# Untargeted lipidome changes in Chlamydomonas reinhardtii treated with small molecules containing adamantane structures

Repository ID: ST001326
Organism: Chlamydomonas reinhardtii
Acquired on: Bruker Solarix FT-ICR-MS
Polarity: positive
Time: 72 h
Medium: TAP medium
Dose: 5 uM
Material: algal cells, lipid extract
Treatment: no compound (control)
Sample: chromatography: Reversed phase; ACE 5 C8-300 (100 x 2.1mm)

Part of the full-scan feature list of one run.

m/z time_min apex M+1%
790.355 12.24 1.1e7 -
601.395 18.08 1.0e7 53
734.417 19.40 9.7e6 43
760.370 20.62 9.3e6 48
760.458 20.63 1.5e7 48
924.501 20.64 1.2e7 -
924.376 20.65 9.3e6 53
763.477 20.91 7.5e7 -
762.387 20.92 9.3e7 -
1509.853 20.92 2.2e7 -
1511.794 20.92 1.0e7 92
381.248 20.93 3.1e7 26
762.474 20.94 2.6e8 -
1511.884 20.95 1.2e7 90
926.560 20.98 1.5e7 52
254.166 20.98 1.3e7 -
763.389 20.99 5.2e7 -
762.573 20.99 1.4e7 -
754.470 20.99 1.3e7 41
926.463 20.99 1.1e7 52
803.527 21.00 1.0e7 -
1506.946 21.01 2.3e8 104
583.429 21.01 1.1e7 42
754.533 21.01 9.9e6 35
763.505 21.02 1.2e8 -
762.338 21.02 1.1e8 -
381.228 21.02 8.2e7 14
254.167 21.02 2.6e7 -
190.626 21.02 2.0e7 -
583.414 21.02 1.8e7 41
254.160 21.02 1.6e7 -
254.188 21.02 1.5e7 -
254.154 21.02 1.2e7 -
190.623 21.02 1.1e7 -
381.280 21.03 2.8e7 -
753.493 21.03 1.0e7 -
762.448 21.05 1.0e9 -
762.499 21.05 2.7e8 -
763.440 21.05 2.3e8 -
381.243 21.05 1.6e8 27
381.260 21.05 5.3e7 -
381.270 21.05 4.8e7 -
254.174 21.05 3.9e7 -
764.508 21.05 3.7e7 -
190.630 21.05 1.4e7 -
190.634 21.05 1.3e7 -
254.499 21.05 1.2e7 23
1507.676 21.06 1.3e8 -
1506.289 21.06 4.3e7 77
254.176 21.06 4.0e7 -
763.340 21.06 3.6e7 -
254.182 21.06 3.0e7 -
753.928 21.06 2.2e7 48
753.328 21.06 9.6e6 71
753.883 21.08 3.4e7 -
381.729 21.10 4.6e7 -
381.214 21.10 1.2e7 52
1508.499 21.11 3.5e7 -
753.994 21.11 9.6e6 -
1507.793 21.12 1.7e8 29
1506.672 21.12 1.3e8 -
2252.162 21.12 4.4e7 -
753.428 21.12 2.4e7 -
1506.499 21.14 7.3e7 97
2251.274 21.14 2.3e7 -
1510.866 21.14 8.7e6 -
753.383 21.15 4.0e7 35
2253.176 21.15 3.1e7 48
1508.677 21.16 6.0e7 37
1506.791 21.18 1.9e8 -
753.459 21.18 2.3e7 83
254.499 21.18 1.1e7 -
803.501 21.20 1.3e7 54
381.279 21.21 2.9e7 -
190.634 21.21 1.2e7 -
254.188 21.22 1.2e7 -
254.499 21.22 1.1e7 -
803.453 21.24 1.3e7 54
1509.501 21.29 1.3e7 -
762.473 21.30 2.1e8 31
1511.884 21.31 1.3e7 78
1511.794 21.32 1.0e7 88
1509.854 21.33 3.8e7 44
762.300 21.33 8.5e6 48
1509.707 21.37 1.2e7 -
764.486 21.46 1.0e8 40
1510.715 21.46 2.0e7 84
764.441 21.47 6.2e7 -
1510.821 21.47 4.0e7 82
382.245 21.47 1.0e7 -
738.447 21.64 8.9e6 44
738.478 21.65 9.6e6 41
928.572 21.70 6.0e7 52
928.407 21.70 2.7e7 53
738.500 21.70 9.7e6 46
464.254 21.71 1.1e7 49
928.516 21.72 5.4e7 50
1484.946 21.72 1.1e7 90
928.473 21.74 2.9e7 60
764.515 21.75 1.5e8 47
1674.891 21.75 1.4e7 103
1510.861 21.76 1.2e8 87
764.313 21.76 8.9e6 -
1515.912 21.78 9.6e6 89
765.494 21.80 6.9e7 -
724.499 21.80 1.6e7 47
254.839 21.80 9.6e6 39
2259.268 21.80 9.3e6 -
382.255 21.81 3.7e7 5
764.448 21.82 2.1e8 44
1510.963 21.82 1.8e8 96
382.236 21.82 6.1e7 50
1510.520 21.82 4.7e7 94
764.364 21.82 3.4e7 40
382.248 21.82 3.4e7 49
755.394 21.82 1.7e7 85
382.263 21.82 1.5e7 -
254.847 21.82 1.4e7 -
1536.981 21.82 1.3e7 98
254.842 21.82 1.2e7 30
791.511 21.82 1.0e7 31
585.442 21.82 9.0e6 40
585.428 21.82 8.5e6 -
764.488 21.84 2.3e8 -
764.402 21.84 8.4e7 55
1510.723 21.84 3.8e7 97
766.498 21.84 2.4e7 22
790.458 21.84 1.5e7 42
254.831 21.84 8.9e6 53
790.530 21.86 9.0e6 -
834.438 21.92 3.4e7 48
1928.526 21.92 1.1e7 -
1580.955 21.93 1.9e7 92
417.233 21.94 1.2e7 45
834.470 21.95 4.1e7 49
834.518 21.95 3.9e7 50
834.384 21.95 2.5e7 47
790.505 21.97 2.5e7 -
954.585 22.07 1.1e7 51
766.486 22.14 6.2e7 46
766.416 22.14 4.2e7 46
1514.989 22.14 2.6e7 87
1514.544 22.14 1.1e7 96
383.242 22.15 2.1e7 39
767.531 22.16 2.6e7 -
798.534 22.16 1.2e7 48
1509.957 22.18 1.5e7 50
1508.953 22.22 1.7e7 -
760.495 22.24 1.6e7 -
760.453 22.25 1.8e7 48
1502.919 22.25 1.7e7 86
760.383 22.25 1.2e7 46
571.430 22.25 8.6e6 41
726.493 22.35 1.1e7 61
930.422 22.41 5.1e7 54
930.493 22.42 6.4e7 56
465.262 22.42 2.4e7 52
930.586 22.43 1.1e8 54
465.280 22.43 1.0e7 54
727.489 22.43 9.1e6 -
1679.046 22.44 1.4e7 101
910.345 22.45 9.6e6 46
903.503 22.47 2.4e7 56
910.517 22.47 2.2e7 49
903.451 22.47 1.7e7 63
910.414 22.47 1.4e7 50
903.380 22.47 1.2e7 61
1678.927 22.47 9.9e6 91
792.540 22.48 2.2e7 48
792.471 22.48 1.2e7 42
792.421 22.48 9.4e6 47
903.541 22.49 3.3e7 58
1541.001 22.49 9.4e6 99
726.478 22.51 1.9e7 50
726.514 22.53 4.9e7 -
767.464 22.53 1.9e7 -
766.532 22.56 1.0e8 50
1514.993 22.56 6.0e7 91
1514.902 22.56 4.1e7 96
726.492 22.56 8.5e6 -
766.416 22.57 5.4e7 46
1514.810 22.57 1.6e7 98
1514.543 22.57 1.2e7 96
766.489 22.58 1.1e8 44
766.459 22.58 4.2e7 -
383.243 22.58 2.9e7 39
1655.955 22.58 2.6e7 120
383.261 22.58 1.6e7 37
1655.833 22.58 1.3e7 122
768.508 22.59 1.7e7 -
726.412 22.59 1.2e7 49
907.405 22.62 6.8e7 71
909.503 22.62 4.0e7 39
453.735 22.62 1.3e7 64
907.498 22.63 9.4e7 -
727.517 22.63 2.4e7 -
907.282 22.63 8.6e6 80
726.450 22.65 8.9e6 -
907.462 22.67 1.0e8 -
453.749 22.67 1.0e7 29
